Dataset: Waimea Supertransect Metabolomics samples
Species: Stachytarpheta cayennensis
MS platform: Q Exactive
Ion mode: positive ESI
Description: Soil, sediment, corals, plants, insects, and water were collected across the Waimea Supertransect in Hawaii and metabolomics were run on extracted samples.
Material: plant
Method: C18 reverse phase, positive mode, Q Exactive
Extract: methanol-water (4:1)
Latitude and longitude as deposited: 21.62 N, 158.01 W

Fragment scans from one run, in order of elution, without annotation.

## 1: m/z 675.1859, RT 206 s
mz,abundance
81.942,5.0
83.087,3.9
85.029,5.7
163.039,29.8
163.075,21.5
164.043,19.1
164.080,8.9
181.050,7.4
181.086,16.8
182.091,4.6
279.929,4.8
289.071,6.5
499.159,16.0
675.188,100.0

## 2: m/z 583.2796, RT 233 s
mz,abundance
81.070,2.7
85.029,4.0
117.034,2.9
119.049,2.6
127.039,1.7
137.060,2.2
145.028,27.5
146.032,12.7
147.044,3.0
149.060,2.1
177.054,57.2
178.058,30.5
185.042,3.1
201.037,5.6
201.054,2.2
202.058,2.2
203.053,4.7
326.111,2.5
403.211,1.8
405.224,42.0
407.240,37.3
407.291,2.3
421.216,1.9
423.235,7.2
583.272,100.0

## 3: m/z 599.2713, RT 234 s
mz,abundance
81.071,6.0
85.029,5.3
88.906,3.3
137.060,5.5
144.987,8.2
147.043,4.3
150.961,3.8
159.850,4.5
172.982,61.5
201.037,7.0
202.993,28.6
203.052,8.4
227.158,4.2
253.170,4.0
261.182,35.6
383.182,4.2
405.224,35.9
407.238,9.3
421.220,8.3
423.235,100.0
441.185,30.7
449.545,4.2
526.624,4.5
540.154,4.4
572.037,5.1
581.256,10.6
599.268,67.8

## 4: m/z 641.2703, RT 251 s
mz,abundance
111.995,15.4
142.813,14.4
163.039,22.4
209.984,15.8
231.048,32.0
285.030,14.2
329.158,13.4
418.438,16.2
429.214,15.0
433.219,20.7
435.236,100.0
451.228,38.2

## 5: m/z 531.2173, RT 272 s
mz,abundance
104.993,40.3
147.003,4.3
183.027,6.1
185.042,63.7
283.165,9.9
405.224,100.0
445.216,31.8

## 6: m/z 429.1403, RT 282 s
mz,abundance
93.089,1.0
161.060,3.7
163.039,1.4
165.091,2.4
175.039,1.6
189.054,9.5
190.062,13.7
191.070,5.6
193.086,2.8
203.052,1.7
217.048,12.5
221.081,16.1
231.063,1.7
249.073,4.3
267.082,2.8
297.887,1.0
305.082,1.5
308.358,1.1
337.107,2.2
347.092,3.6
365.102,3.6
397.130,1.6
429.136,100.0

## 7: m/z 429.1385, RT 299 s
mz,abundance
159.045,1.7
178.219,1.4
188.931,1.2
189.055,3.4
190.063,2.3
191.070,9.6
217.047,12.9
221.080,1.5
231.063,3.3
239.110,1.4
249.074,5.9
252.892,1.4
274.278,1.4
337.105,2.0
363.366,1.3
365.101,6.6
369.129,4.4
397.126,14.6
419.116,1.5
429.136,100.0

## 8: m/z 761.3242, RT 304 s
mz,abundance
98.976,34.5
110.976,9.5
112.991,21.3
131.001,23.3
149.012,9.9
158.996,52.4
170.996,77.5
173.012,12.9
177.007,9.9
185.012,19.2
189.008,10.8
191.023,9.0
194.997,7.4
199.028,11.9
201.007,22.7
203.023,8.2
213.007,12.7
219.017,25.0
261.028,78.5
275.044,30.2
279.039,41.8
291.038,11.6
293.054,58.2
317.179,25.9
321.049,100.0
437.095,7.7
455.107,24.3
715.316,12.1

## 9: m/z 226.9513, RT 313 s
mz,abundance
90.977,100.0
107.049,3.3
121.065,7.2
131.049,3.6
135.044,5.1
149.060,17.1
158.964,7.7
177.054,21.1
195.065,16.1
209.081,11.7

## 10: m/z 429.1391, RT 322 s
mz,abundance
159.044,7.6
175.040,3.2
189.055,7.9
190.063,6.1
191.070,23.6
217.047,12.8
221.082,7.5
249.073,5.5
286.148,1.5
310.281,2.0
365.102,6.8
372.394,1.8
383.170,2.0
397.128,8.0
429.136,100.0

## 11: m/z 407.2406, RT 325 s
mz,abundance
160.114,5.7
209.082,8.1
210.085,10.4
289.168,4.9
310.322,7.5
321.167,100.0
407.241,20.8

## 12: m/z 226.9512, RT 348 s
mz,abundance
90.977,100.0
107.049,3.3
121.065,6.9
131.049,3.3
135.044,5.8
144.992,3.2
149.060,16.7
158.964,8.3
177.054,24.8
195.065,14.7
209.080,11.0
